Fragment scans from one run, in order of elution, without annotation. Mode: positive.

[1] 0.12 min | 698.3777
* 157.0599/1.00
* 158.0646/0.07
* 227.1389/0.36
* 319.1176/0.08
* 342.1510/0.07
* 377.1902/0.30
* 377.6948/0.08
* 439.1534/0.18
* 457.1622/0.21
* 509.2319/0.17
* 510.2379/0.07
* 527.2403/0.41
* 528.2383/0.15
* 622.0352/0.07

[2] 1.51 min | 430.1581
* 86.0601/0.13
* 136.0609/0.81
* 137.0447/1.00
* 138.0499/0.05
* 173.0915/0.20
* 231.1337/0.11
* 430.1569/0.06

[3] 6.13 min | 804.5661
* 161.1324/0.05
* 180.1017/0.09
* 355.2621/0.15
* 357.2787/0.71
* 358.2816/0.21
* 373.2731/0.09
* 413.2664/1.00
* 414.2683/0.20
* 415.2816/0.75
* 416.2870/0.13
* 431.2489/0.06
* 447.2427/0.14
* 449.2583/0.21
* 450.2597/0.06

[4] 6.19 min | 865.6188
* 161.1313/0.07
* 177.1645/0.10
* 221.1549/0.06
* 357.2793/1.00
* 358.2832/0.31
* 409.3094/0.06
* 427.3196/0.06
* 447.2421/0.08
* 449.2588/0.10
* 455.3142/0.24
* 456.3227/0.07
* 457.3257/0.06
* 473.3275/0.24
* 474.3293/0.09

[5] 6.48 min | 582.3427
* 146.0590/1.00
* 147.0608/0.08
* 162.0550/0.06
* 174.0542/0.65
* 175.0586/0.07
* 190.0495/0.06
* 192.0651/0.65
* 193.0670/0.11
* 208.0606/0.05
* 355.2643/0.12
* 356.2706/0.05
* 561.3165/0.08
* 563.3192/0.04
* 579.3389/0.07

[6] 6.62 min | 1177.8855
* 339.2682/0.05
* 357.2787/1.00
* 358.2820/0.26
* 359.2849/0.03
* 375.2894/0.18
* 376.2930/0.05
* 767.5832/0.03
* 785.5933/0.12
* 786.5971/0.07

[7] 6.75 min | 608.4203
* 175.1489/0.06
* 215.1784/0.05
* 247.1702/0.04
* 321.2561/0.04
* 357.2781/1.00
* 358.2828/0.31
* 359.2863/0.05
* 394.2707/0.04
* 431.2477/0.14
* 432.2495/0.05
* 449.2575/0.46
* 450.2607/0.15
* 467.2670/0.22
* 468.2723/0.08

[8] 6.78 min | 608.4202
* 140.0675/0.04
* 163.1461/0.04
* 275.2013/0.05
* 339.2675/0.05
* 357.2798/1.00
* 358.2824/0.19
* 403.2628/0.04
* 403.7737/0.04
* 431.2489/0.12
* 432.2427/0.04
* 447.2401/0.06
* 449.2576/0.37
* 450.2592/0.09
* 467.2695/0.19

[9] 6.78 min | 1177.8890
* 339.2692/0.04
* 357.2785/1.00
* 358.2811/0.25
* 359.2825/0.03
* 375.2891/0.21
* 376.2923/0.05
* 393.2998/0.02
* 767.5878/0.02
* 785.5892/0.12
* 786.5973/0.08
* 787.6016/0.02

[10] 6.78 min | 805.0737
* 357.2791/0.12
* 358.2850/0.03
* 413.2668/0.13
* 414.2684/0.04
* 415.2821/1.00
* 416.2845/0.22
* 417.2879/0.02
* 433.2915/0.15
* 434.2967/0.04

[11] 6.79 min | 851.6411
* 177.1633/0.08
* 189.1632/0.06
* 233.1516/0.06
* 235.1688/0.05
* 247.1670/0.08
* 339.2688/0.07
* 357.2787/1.00
* 358.2811/0.26
* 415.2826/0.06
* 423.3244/0.10
* 441.3361/0.28
* 442.3371/0.08
* 457.2929/0.10
* 459.3452/0.09

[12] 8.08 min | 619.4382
* 331.9510/0.10
* 351.9596/0.04
* 393.9693/0.16
* 413.9766/0.10
* 415.9733/0.14
* 455.9869/0.18
* 457.9862/0.04
* 475.9924/0.19
* 477.9880/0.45
* 540.0054/1.00
* 541.0095/0.10
* 558.0143/0.32
* 559.0198/0.05
* 619.4376/0.39

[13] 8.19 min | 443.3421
* 133.0982/0.51
* 161.1346/0.46
* 189.1620/1.00
* 397.3412/0.69
* 398.3531/0.51
* 425.3399/0.43

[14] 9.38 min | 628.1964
* 223.0637/0.58
* 224.0629/0.12
* 225.0421/0.23
* 281.0498/0.11
* 285.0084/0.38
* 286.0073/0.11
* 297.0804/0.10
* 299.0627/0.64
* 300.0608/0.13
* 355.0693/1.00
* 356.0704/0.38
* 357.0674/0.20
* 359.0267/0.21
* 371.0993/0.22

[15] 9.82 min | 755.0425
* 117.0904/1.00
* 157.1232/0.38
* 175.1325/0.73
* 186.1258/0.29
* 233.1724/0.49
* 389.2498/0.43
* 447.2939/0.39
* 505.3383/0.35
* 563.3783/0.54
* 679.4633/0.35

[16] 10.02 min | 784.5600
* 87.0437/0.39
* 117.0901/1.00
* 157.1212/0.40
* 175.1318/0.44
* 186.1233/0.54
* 284.8128/0.41
* 389.2556/0.52
* 447.2919/0.84
* 496.8283/0.44
* 505.3345/0.48
* 563.3792/0.67
* 564.3735/0.37
* 679.4618/0.77
* 737.5035/0.46

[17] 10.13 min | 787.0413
* 117.0911/0.17
* 175.1325/0.11
* 233.1718/0.13
* 284.8130/0.14
* 505.3271/0.13
* 563.3740/0.12
* 621.4240/0.15
* 783.5435/0.27
* 783.8751/0.65
* 784.2072/0.38
* 784.5474/0.34
* 784.8805/0.11
* 785.5375/0.23
* 787.0455/1.00

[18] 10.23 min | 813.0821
* 115.0762/0.29
* 117.0909/1.00
* 157.1060/0.50
* 175.1307/0.55
* 186.1215/0.44
* 233.1752/0.74
* 389.2444/0.37
* 447.2894/0.39
* 505.3284/0.28
* 563.3757/0.53
* 621.4216/0.49
* 679.4529/0.34
* 680.4643/0.29
* 737.4966/0.41

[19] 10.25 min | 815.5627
* 117.0899/0.09
* 157.1045/0.05
* 157.1211/0.05
* 175.1328/0.08
* 233.1772/0.04
* 331.2108/0.06
* 389.2461/0.07
* 447.2923/0.07
* 505.3320/0.07
* 563.3806/0.05
* 564.3805/0.04
* 679.4597/0.05
* 737.5084/0.05
* 815.5636/1.00

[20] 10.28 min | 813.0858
* 99.0805/0.62
* 115.0732/0.58
* 117.0911/0.97
* 157.1214/0.74
* 175.1319/1.00
* 233.1750/0.88
* 389.2516/0.63
* 447.2923/0.74
* 505.3319/0.98
* 563.3824/0.53
* 621.4113/0.65
* 679.4626/0.88
* 737.4958/0.55
* 795.5406/0.42

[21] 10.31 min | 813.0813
* 99.0820/0.37
* 115.0735/0.46
* 117.0913/0.83
* 157.1044/0.58
* 175.1308/0.45
* 186.1220/0.51
* 389.2491/0.44
* 447.2915/0.92
* 503.3183/0.39
* 505.3330/0.51
* 563.3771/1.00
* 679.4618/0.55
* 737.5033/0.38
* 795.5516/0.40

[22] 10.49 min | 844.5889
* 117.0924/0.10
* 157.1058/0.07
* 175.1328/0.08
* 215.1456/0.04
* 389.2556/0.07
* 447.2940/0.07
* 505.3390/0.07
* 563.3779/0.09
* 621.4248/0.09
* 679.4622/0.08
* 737.5015/0.07
* 795.5473/0.07
* 796.5441/0.06
* 844.5842/1.00

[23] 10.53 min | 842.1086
* 117.0901/0.84
* 175.1317/1.00
* 186.1245/0.46
* 190.9022/0.48
* 233.1720/0.48
* 447.2909/0.51
* 563.3730/0.43
* 621.4208/0.80
* 679.4672/0.46
* 680.4667/0.41
* 783.5374/0.45
* 783.8766/0.94
* 784.2190/0.57
* 784.5367/0.58

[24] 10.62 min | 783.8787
* 117.0908/0.21
* 380.2428/0.14
* 409.2639/0.23
* 438.2855/0.22
* 447.2878/0.13
* 467.3120/0.12
* 496.3324/0.17
* 496.8366/0.13
* 505.3307/0.12
* 525.3512/0.12
* 554.3695/0.11
* 621.4254/0.14
* 737.5054/0.13
* 783.8748/1.00

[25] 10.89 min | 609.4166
* 117.0904/0.06
* 175.1296/0.07
* 233.1734/0.04
* 282.2799/0.06
* 299.3052/0.12
* 310.3120/0.10
* 313.2017/0.05
* 371.2376/0.05
* 380.2426/0.05
* 389.2512/0.10
* 438.2924/0.04
* 505.3395/0.06
* 565.5610/0.04
* 609.4133/1.00

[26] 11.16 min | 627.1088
* 117.0889/0.50
* 158.9629/0.65
* 313.1973/0.44
* 355.0701/0.68
* 380.2436/0.36
* 389.2513/0.48
* 409.2663/0.62
* 438.2938/0.47
* 447.2917/0.83
* 496.3352/0.58
* 505.3306/0.85
* 563.3779/1.00
* 621.4208/0.97
* 624.0303/0.72

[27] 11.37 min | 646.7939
* 117.0917/0.49
* 157.1215/0.69
* 158.9631/0.90
* 175.1325/0.69
* 226.9476/0.48
* 380.2447/0.66
* 389.2478/0.64
* 409.2694/1.00
* 438.2871/0.61
* 447.2867/0.79
* 505.3362/0.73
* 525.3468/0.46
* 563.3754/0.71
* 621.4157/0.69

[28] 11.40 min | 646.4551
* 107.9659/0.43
* 115.0772/0.40
* 117.0898/0.36
* 157.1026/0.35
* 380.2474/0.54
* 389.2535/0.93
* 409.2726/0.57
* 438.2880/0.42
* 445.2731/0.36
* 447.2907/1.00
* 467.3076/0.67
* 505.3334/0.40
* 563.3843/0.34
* 621.4187/0.81

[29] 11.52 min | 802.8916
* 117.0905/0.23
* 175.1326/0.16
* 226.9512/0.23
* 233.1765/0.16
* 313.2026/0.13
* 389.2510/0.17
* 409.2685/0.21
* 438.2875/0.30
* 496.3350/0.21
* 525.3514/0.15
* 525.8502/0.14
* 679.4666/0.17
* 737.4958/0.14
* 802.8931/1.00

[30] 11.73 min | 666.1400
* 117.0905/0.36
* 157.1214/0.27
* 158.9630/0.97
* 175.1344/0.29
* 226.9515/1.00
* 409.2658/0.21
* 409.7704/0.38
* 438.2899/0.23
* 447.2916/0.43
* 496.3312/0.25
* 496.8381/0.27
* 505.3418/0.42
* 554.3709/0.22
* 621.4178/0.33

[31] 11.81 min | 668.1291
* 90.9777/0.07
* 117.0917/0.09
* 158.9640/0.15
* 226.9508/0.29
* 380.2490/0.07
* 389.2518/0.09
* 409.2667/0.12
* 438.2892/0.08
* 447.2939/0.07
* 496.3326/0.08
* 505.3462/0.08
* 563.3807/0.10
* 621.4198/0.09
* 668.1274/1.00

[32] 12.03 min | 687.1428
* 158.9627/0.07
* 226.9498/0.07
* 389.2494/0.06
* 409.2702/0.07
* 438.2798/0.07
* 447.2954/0.05
* 496.3369/0.06
* 505.3314/0.06
* 563.3735/0.07
* 621.4202/0.07
* 667.7877/0.06
* 679.4572/0.05
* 685.4435/0.09
* 687.1365/1.00

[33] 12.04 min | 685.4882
* 87.0442/0.31
* 90.9770/0.24
* 107.9674/0.52
* 117.0896/0.49
* 158.9626/0.31
* 226.9520/1.00
* 380.2483/0.28
* 389.2500/0.32
* 409.2656/0.30
* 438.2926/0.32
* 467.3054/0.43
* 563.3709/0.23
* 621.4186/0.53
* 679.4583/0.28

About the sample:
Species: Rattus norvegicus
MS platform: impact
Preparation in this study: Cecal contents weighed and extracted with added solvent in deep-well plate; C18 reversed-phase UHPLC, Bruker maXis Impact, positive mode LC-MS/MS.
Material: cecal content
Method: C18 reversed-phase UHPLC, positive mode, Bruker maXis Impact
